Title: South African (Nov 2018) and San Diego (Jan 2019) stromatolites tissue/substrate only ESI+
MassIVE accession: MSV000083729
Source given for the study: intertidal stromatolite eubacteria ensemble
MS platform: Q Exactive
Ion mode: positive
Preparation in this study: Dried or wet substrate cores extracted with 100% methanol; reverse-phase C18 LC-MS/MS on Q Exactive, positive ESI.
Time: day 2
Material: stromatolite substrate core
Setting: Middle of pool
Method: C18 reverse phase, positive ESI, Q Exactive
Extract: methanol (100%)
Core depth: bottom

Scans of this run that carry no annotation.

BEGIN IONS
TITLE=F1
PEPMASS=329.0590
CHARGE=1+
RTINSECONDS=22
77.053 1
88.112 2
97.029 100
104.968 2
137.890 1
138.974 1
146.093 3
149.974 1
164.989 2
195.000 8
195.016 2
237.011 23
255.065 2
269.960 1
287.969 2
300.017 1
305.936 2
311.046 1
323.947 2
329.058 54
END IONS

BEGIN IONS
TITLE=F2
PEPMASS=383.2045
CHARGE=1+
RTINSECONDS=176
185.049 9
199.064 8
211.065 15
227.060 6
229.075 100
229.096 11
243.090 19
247.085 28
255.089 12
259.084 12
269.105 17
277.113 30
279.126 16
281.107 7
289.111 32
295.122 9
297.136 7
307.122 69
325.132 23
329.142 19
347.153 46
365.164 20
END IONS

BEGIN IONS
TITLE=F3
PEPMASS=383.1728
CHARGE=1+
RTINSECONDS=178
135.951 11
136.072 13
185.150 12
190.033 13
225.081 13
229.075 100
243.089 13
247.086 33
255.091 13
277.112 46
279.130 25
289.112 39
307.122 97
325.132 34
329.144 18
347.153 48
365.161 22
END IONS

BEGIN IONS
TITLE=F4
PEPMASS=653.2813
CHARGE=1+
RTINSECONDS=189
95.034 5
115.037 59
149.021 11
230.994 36
235.130 33
248.013 6
249.004 21
279.718 6
317.208 11
335.219 100
341.051 66
363.180 10
401.375 6
443.135 13
453.799 6
461.146 20
463.267 9
525.212 6
543.222 11
561.232 9
653.280 15
END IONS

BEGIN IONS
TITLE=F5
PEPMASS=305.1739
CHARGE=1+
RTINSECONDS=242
90.977 8
113.060 62
114.063 42
165.052 6
245.863 2
249.767 2
305.172 100
END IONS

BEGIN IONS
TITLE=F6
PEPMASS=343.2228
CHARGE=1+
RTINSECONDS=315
105.034 28
163.076 39
249.045 2
343.222 100
END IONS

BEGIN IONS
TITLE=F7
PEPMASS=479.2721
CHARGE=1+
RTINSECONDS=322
90.050 2
97.029 100
104.968 4
106.915 2
122.979 2
138.974 2
164.989 6
195.000 27
218.999 3
237.010 13
245.115 2
343.221 3
479.272 74
END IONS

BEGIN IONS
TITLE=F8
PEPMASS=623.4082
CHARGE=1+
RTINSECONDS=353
173.136 2
181.225 3
295.167 9
517.222 5
531.332 3
545.220 10
549.334 6
573.213 4
587.380 4
605.240 13
605.393 14
623.407 100
END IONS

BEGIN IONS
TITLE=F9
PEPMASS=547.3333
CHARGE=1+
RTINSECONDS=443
98.932 4
99.131 3
111.044 97
175.027 4
195.000 28
215.843 4
251.025 18
269.008 8
269.037 100
269.065 6
449.917 4
497.494 4
END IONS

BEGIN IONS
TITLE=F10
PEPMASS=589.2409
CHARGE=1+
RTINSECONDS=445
77.922 3
144.031 3
199.990 3
236.009 4
240.034 3
479.190 3
485.235 12
529.225 15
530.233 6
589.244 100
END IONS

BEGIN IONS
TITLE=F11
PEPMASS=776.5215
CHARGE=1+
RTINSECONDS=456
91.039 4
96.122 4
137.060 4
349.162 5
349.198 24
447.410 5
461.251 13
689.458 100
702.496 7
776.520 21
END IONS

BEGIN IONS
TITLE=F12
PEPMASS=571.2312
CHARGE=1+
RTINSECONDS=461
114.947 3
139.113 3
216.136 3
373.450 3
483.177 3
498.203 15
509.232 6
512.222 3
553.223 7
571.232 100
END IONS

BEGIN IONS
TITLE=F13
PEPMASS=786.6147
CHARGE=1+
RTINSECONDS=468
76.042 3
86.097 11
104.107 3
125.000 4
184.073 100
309.356 3
417.299 4
570.599 3
699.553 28
712.587 3
786.619 20
END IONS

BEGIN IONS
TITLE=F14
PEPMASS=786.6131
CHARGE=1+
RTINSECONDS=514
86.097 11
124.999 4
184.073 100
207.767 2
215.864 3
699.553 20
786.613 8
END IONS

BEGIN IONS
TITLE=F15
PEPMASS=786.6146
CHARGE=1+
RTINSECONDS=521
86.096 11
91.870 2
103.095 2
115.157 2
121.047 3
125.000 3
184.073 100
264.887 2
417.296 4
699.554 27
712.584 7
781.715 2
786.616 20
END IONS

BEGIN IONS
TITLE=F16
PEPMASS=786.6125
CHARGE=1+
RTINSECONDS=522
86.097 10
100.891 2
104.107 3
125.000 3
184.073 100
361.385 2
392.258 2
396.434 2
398.974 2
417.299 3
440.182 2
473.713 2
669.917 2
699.555 20
712.587 3
786.621 15
END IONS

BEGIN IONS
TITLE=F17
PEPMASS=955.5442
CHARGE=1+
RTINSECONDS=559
150.993 4
176.183 4
243.825 5
268.803 4
341.148 4
393.120 4
395.190 4
513.177 58
523.156 39
550.187 8
555.188 100
572.191 44
573.200 5
595.183 6
627.210 96
645.219 49
677.244 14
END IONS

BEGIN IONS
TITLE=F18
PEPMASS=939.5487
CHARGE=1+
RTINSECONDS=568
225.195 4
349.899 3
497.184 16
556.196 100
569.205 10
629.224 75
740.331 4
841.185 4
END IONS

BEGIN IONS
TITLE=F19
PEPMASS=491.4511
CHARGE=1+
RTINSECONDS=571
83.086 2
85.101 2
97.102 1
125.060 3
137.060 100
151.075 2
165.091 1
473.436 57
END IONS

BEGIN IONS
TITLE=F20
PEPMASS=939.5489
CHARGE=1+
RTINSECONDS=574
496.175 2
497.183 14
524.170 4
556.196 100
569.204 6
574.205 1
587.213 3
597.202 1
629.225 67
661.247 2
END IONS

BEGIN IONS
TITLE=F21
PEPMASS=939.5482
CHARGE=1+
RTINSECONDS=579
398.716 1
497.184 13
524.170 3
556.196 100
569.201 7
629.225 67
661.251 3
END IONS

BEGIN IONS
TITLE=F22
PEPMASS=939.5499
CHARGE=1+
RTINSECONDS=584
77.034 3
138.919 4
491.169 3
497.179 16
502.713 4
508.004 4
543.121 4
556.196 100
629.224 63
661.251 5
668.584 4
726.648 4
894.701 4
END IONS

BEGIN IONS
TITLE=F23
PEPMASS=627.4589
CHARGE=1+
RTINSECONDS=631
75.080 2
78.916 2
215.267 3
233.751 2
257.996 3
317.207 10
349.199 23
373.235 4
510.398 3
569.806 3
627.458 100
END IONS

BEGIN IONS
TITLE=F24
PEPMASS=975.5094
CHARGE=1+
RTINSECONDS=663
110.105 5
209.868 5
511.913 6
533.248 6
539.193 15
561.172 12
593.202 100
609.194 48
696.212 29
754.246 6
777.251 6
843.496 7
END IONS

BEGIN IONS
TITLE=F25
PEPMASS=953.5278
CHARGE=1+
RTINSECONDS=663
183.827 3
455.174 6
483.166 9
487.196 4
515.193 6
550.084 4
560.227 10
587.215 11
588.221 100
615.206 26
619.239 5
633.558 3
643.199 19
647.232 7
674.227 6
675.231 28
END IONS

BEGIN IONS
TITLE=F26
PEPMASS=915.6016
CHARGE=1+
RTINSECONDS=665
98.879 5
115.098 5
136.094 5
497.309 16
659.358 32
667.686 7
915.600 100
END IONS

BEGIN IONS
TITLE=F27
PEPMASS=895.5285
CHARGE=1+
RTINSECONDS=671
429.192 3
483.168 4
484.171 7
513.226 4
540.248 4
541.221 100
557.201 23
585.199 5
616.216 9
617.223 22
895.541 6
END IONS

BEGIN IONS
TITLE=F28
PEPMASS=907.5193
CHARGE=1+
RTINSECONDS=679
161.883 5
197.919 5
211.810 5
388.214 5
495.160 11
496.170 18
541.209 12
553.219 16
569.202 100
596.189 7
597.196 17
628.216 28
629.218 54
671.473 6
END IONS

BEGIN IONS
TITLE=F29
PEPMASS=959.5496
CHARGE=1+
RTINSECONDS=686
115.106 5
119.897 4
131.881 4
236.749 5
382.112 5
527.207 8
545.216 47
548.202 7
577.241 19
621.233 100
635.640 4
649.224 29
927.519 27
END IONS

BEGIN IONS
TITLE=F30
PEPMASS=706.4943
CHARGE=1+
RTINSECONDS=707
87.044 16
91.051 4
96.980 4
327.078 19
383.142 35
439.204 66
495.266 100
551.330 58
607.391 53
663.455 29
END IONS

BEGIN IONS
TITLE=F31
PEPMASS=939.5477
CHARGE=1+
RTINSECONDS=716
469.187 16
501.214 9
514.221 6
523.201 8
524.201 20
541.208 27
542.212 29
556.192 9
573.237 37
574.241 100
601.231 10
602.235 7
629.230 14
660.241 7
661.245 47
887.694 8
END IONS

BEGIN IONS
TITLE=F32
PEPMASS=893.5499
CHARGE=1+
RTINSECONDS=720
481.187 6
482.190 10
510.206 3
524.220 1
538.239 2
539.242 100
555.218 2
583.218 1
614.238 10
615.243 26
893.554 8
END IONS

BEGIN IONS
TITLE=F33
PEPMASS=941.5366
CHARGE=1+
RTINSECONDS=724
489.723 6
527.206 100
559.232 22
581.238 35
631.218 7
663.235 9
732.041 6
881.523 15
END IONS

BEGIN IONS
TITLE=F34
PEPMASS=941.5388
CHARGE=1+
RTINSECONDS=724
237.269 4
316.393 4
527.205 100
549.218 7
559.231 15
581.236 32
631.215 15
663.245 9
735.464 5
881.516 10
941.536 7
END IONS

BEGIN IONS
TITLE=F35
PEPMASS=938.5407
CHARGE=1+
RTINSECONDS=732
145.880 4
336.952 3
469.187 5
513.177 14
525.214 30
527.193 4
555.189 21
586.201 4
601.230 100
628.219 5
660.245 5
845.722 3
879.518 5
END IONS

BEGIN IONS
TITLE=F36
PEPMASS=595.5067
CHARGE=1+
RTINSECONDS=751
299.196 24
317.209 100
595.508 59
END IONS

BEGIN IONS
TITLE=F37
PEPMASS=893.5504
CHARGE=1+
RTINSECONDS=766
93.077 2
137.070 2
301.940 3
434.282 3
466.413 3
481.187 8
482.185 6
539.162 5
539.242 100
541.218 7
555.233 3
614.236 7
615.244 19
730.121 3
830.388 4
893.549 13
END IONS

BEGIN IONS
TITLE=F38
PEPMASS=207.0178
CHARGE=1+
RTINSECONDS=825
84.946 1
98.961 1
115.964 100
116.972 6
124.087 1
133.975 24
138.980 2
142.975 2
148.087 3
149.071 2
156.991 5
165.114 4
165.991 9
166.098 1
184.002 13
189.114 1
190.098 2
END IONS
